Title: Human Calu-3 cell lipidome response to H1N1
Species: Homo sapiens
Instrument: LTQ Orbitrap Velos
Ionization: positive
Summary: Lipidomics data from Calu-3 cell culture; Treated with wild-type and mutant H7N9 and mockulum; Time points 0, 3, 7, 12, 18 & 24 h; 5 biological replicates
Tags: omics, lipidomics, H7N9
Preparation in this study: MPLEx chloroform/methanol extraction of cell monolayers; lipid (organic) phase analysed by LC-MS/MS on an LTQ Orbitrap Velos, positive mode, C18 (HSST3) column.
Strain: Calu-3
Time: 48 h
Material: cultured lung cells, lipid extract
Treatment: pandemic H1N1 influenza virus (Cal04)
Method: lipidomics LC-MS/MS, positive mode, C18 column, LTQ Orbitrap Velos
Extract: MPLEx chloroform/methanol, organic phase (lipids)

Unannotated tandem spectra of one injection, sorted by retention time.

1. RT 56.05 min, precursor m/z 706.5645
<peak_mz>184.015 266.188 267.337 561.671 583.518</peak_mz>
<h>100 49 3 12 15</h>

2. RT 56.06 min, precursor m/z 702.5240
<peak_mz>134.061 148.989 184.070 190.887 260.990 266.278 337.269 338.273 339.275 364.253 365.262 366.264 454.939 655.326</peak_mz>
<h>7 7 10 7 7 8 67 100 56 13 19 11 6 7</h>

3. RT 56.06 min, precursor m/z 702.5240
<peak_mz>337.391 338.349 364.255 365.321 366.194 390.404 391.427 392.387 561.679 605.647 684.694 685.732</peak_mz>
<h>13 27 58 100 50 4 9 4 18 4 26 7</h>

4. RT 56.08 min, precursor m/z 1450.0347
<peak_mz>690.720 692.493 704.619 706.699 718.634 719.748 720.648 732.614 744.764 745.802 758.757 760.737 889.879 927.886</peak_mz>
<h>80 13 14 89 18 27 46 21 100 26 13 90 13 27</h>

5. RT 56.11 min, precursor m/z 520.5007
<peak_mz>252.265 253.269 264.265 265.268 282.275 283.279</peak_mz>
<h>13 11 95 100 20 20</h>

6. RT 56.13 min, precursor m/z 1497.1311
<peak_mz>734.590 735.755 736.724 749.652 760.712 761.670 762.680 774.743 777.163 886.607 919.792 1241.171 1437.010 1438.018</peak_mz>
<h>55 100 49 33 42 95 86 23 22 22 18 16 23 16</h>

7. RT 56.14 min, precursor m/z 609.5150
<peak_mz>161.202 203.252 213.203 215.202 269.277 279.248 285.262 287.333 305.253 311.360 517.594 535.613 573.718 591.605</peak_mz>
<h>9 9 11 7 22 100 19 10 60 12 23 16 9 74</h>

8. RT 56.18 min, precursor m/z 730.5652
<peak_mz>184.107 313.343 443.454 463.397 464.517 489.275 490.251 509.384 607.637 610.554 632.497 654.376 674.200 727.226</peak_mz>
<h>7 15 7 9 12 7 34 9 9 13 100 11 8 9</h>

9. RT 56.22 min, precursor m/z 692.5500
<peak_mz>184.073 223.225 352.016 396.785 411.927 633.432</peak_mz>
<h>100 5 24 28 29 34</h>

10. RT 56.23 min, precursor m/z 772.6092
<peak_mz>184.002 184.986 186.066 412.301 481.383 631.634 649.568 713.546 729.527 730.686</peak_mz>
<h>100 15 6 7 4 21 8 3 89 3</h>

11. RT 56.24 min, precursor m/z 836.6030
<peak_mz>183.952 207.933 504.596 512.220 548.288 577.536 653.693 749.683 804.223 814.389 836.597</peak_mz>
<h>100 7 15 11 17 4 10 26 12 11 10</h>

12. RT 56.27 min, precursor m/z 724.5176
<peak_mz>93.069 95.084 105.068 107.084 119.084 121.100 129.053 131.084 133.099 203.176 266.280 269.222 361.269 364.256</peak_mz>
<h>9 11 10 9 15 10 13 8 12 22 21 9 100 39</h>
